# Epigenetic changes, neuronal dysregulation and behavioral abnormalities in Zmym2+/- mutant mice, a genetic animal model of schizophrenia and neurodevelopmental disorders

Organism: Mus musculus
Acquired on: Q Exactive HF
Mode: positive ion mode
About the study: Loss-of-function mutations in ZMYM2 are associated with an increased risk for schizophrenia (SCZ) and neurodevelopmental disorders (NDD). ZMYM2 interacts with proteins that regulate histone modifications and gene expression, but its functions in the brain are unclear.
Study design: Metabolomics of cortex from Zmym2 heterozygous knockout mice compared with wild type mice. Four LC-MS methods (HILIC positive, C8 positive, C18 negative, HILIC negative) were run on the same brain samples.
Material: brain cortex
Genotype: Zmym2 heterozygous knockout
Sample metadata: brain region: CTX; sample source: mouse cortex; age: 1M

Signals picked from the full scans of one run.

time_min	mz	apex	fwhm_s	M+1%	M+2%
2.04	713.067	9.1e5	5	-	-
2.04	711.070	8.5e5	5	-	-
2.04	715.064	7.0e5	6	-	-
2.04	446.054	5.0e5	5	-	-
2.04	512.416	4.9e5	2	30	-
2.04	408.368	4.9e5	2	-	-
2.04	717.061	4.6e5	5	-	-
2.04	444.057	4.6e5	5	-	-
2.04	361.274	4.6e5	3	26	-
2.04	709.073	4.1e5	5	-	-
2.04	510.437	3.6e5	2	32	-
2.04	499.057	3.2e5	4	-	-
2.04	448.051	3.2e5	6	-	-
2.04	497.060	2.8e5	4	-	-
2.04	436.363	2.7e5	2	-	-
2.05	181.026	3.4e5	3	-	-
2.05	385.274	2.4e6	3	28	-
2.05	145.170	1.6e6	4	10	-
2.05	347.221	5.4e5	2	22	-
2.05	207.159	5.3e5	10	13	-
2.05	216.196	5.2e5	3	-	-
2.05	195.088	5.1e5	3	-	-
2.05	340.047	5.1e5	6	-	-
2.05	337.237	2.6e5	3	-	-
2.05	141.001	2.5e5	6	-	-
2.05	369.351	1.9e6	3	28	-
2.05	132.077	3.5e5	7	-	-
2.06	366.067	1.1e6	3	13	-
2.06	100.112	7.9e5	4	-	-
2.06	384.077	4.2e5	3	-	-
2.06	140.107	5.1e5	16	10	-
2.06	383.093	3.3e5	3	-	-
2.06	288.290	2.6e5	7	-	-
2.06	174.040	2.6e5	3	-	-
2.07	166.098	1.6e6	4	10	-
2.07	158.027	5.3e5	5	-	-
2.07	216.086	4.9e5	5	13	-
2.07	272.151	4.6e5	10	-	-
2.07	338.050	6.3e5	7	-	-
2.07	192.051	6.0e5	3	-	-
2.08	177.040	9.7e5	6	-	-
2.08	210.061	7.6e5	6	6	-
2.08	368.082	5.0e5	5	10	-
2.08	336.053	3.4e5	6	-	-
2.08	148.061	2.6e5	7	-	-
2.14	166.098	1.6e6	6	-	-
2.14	250.988	3.8e5	11	-	-
2.15	662.572	2.6e5	1	56	-
2.15	100.076	2.1e6	17	-	-
2.15	125.071	1.3e6	11	-	-
2.18	86.060	2.5e5	76	-	-
2.18	114.067	4.3e5	52	-	-
2.19	431.384	3.2e5	7	26	-
2.21	244.191	1.9e6	7	-	-
2.22	226.180	2.9e6	7	-	-
2.23	100.076	2.1e6	1	-	-
2.25	100.076	2.0e6	2	-	-
2.25	166.098	8.1e5	1	-	-
2.27	244.191	2.2e6	6	-	-
2.27	502.317	1.4e6	7	29	6
2.27	485.290	7.5e5	7	33	6
2.27	123.092	6.0e5	15	-	-
2.27	208.170	5.5e5	8	13	-
2.27	242.212	4.7e5	8	-	-
2.27	530.348	3.1e5	11	34	-
2.29	564.535	2.7e6	7	41	-
2.29	546.525	7.7e5	7	38	4
2.29	566.551	7.3e5	7	47	-
2.29	198.186	2.1e6	5	-	-
2.29	100.076	2.0e6	3	-	-
2.29	369.351	6.1e5	9	29	5
2.30	196.170	1.1e6	5	-	-
2.32	196.170	1.1e6	1	-	-
2.32	125.091	6.6e5	11	-	-
2.33	166.098	8.8e5	7	-	-
2.33	100.076	2.1e6	2	-	-
2.34	196.170	1.1e6	3	-	-
2.35	123.092	5.9e5	3	-	-
2.36	100.076	2.1e6	2	-	-
2.36	125.071	8.4e5	3	-	-
2.37	125.091	7.3e5	4	3	-
2.38	125.071	7.9e5	1	-	-
2.38	123.092	6.0e5	1	6	-
2.39	228.196	1.2e6	1	-	-
2.39	100.076	2.1e6	1	-	-
2.40	196.170	1.1e6	6	-	-
2.40	195.088	6.2e5	4	-	-
2.42	125.091	7.5e5	2	-	-
2.42	195.088	7.4e5	2	9	-
2.42	158.154	2.7e5	5	10	-
2.44	245.194	8.2e5	1	-	-
2.44	175.148	7.8e5	1	21	-
2.44	95.085	7.3e5	1	7	-
2.44	74.097	5.8e5	9	-	-
2.44	394.352	5.6e5	3	24	-
2.44	232.191	2.6e6	2	12	-
2.44	100.076	2.4e6	5	-	-
2.44	211.169	1.9e6	2	13	-
2.44	193.159	1.7e6	2	15	-
2.44	256.227	1.3e6	2	13	-
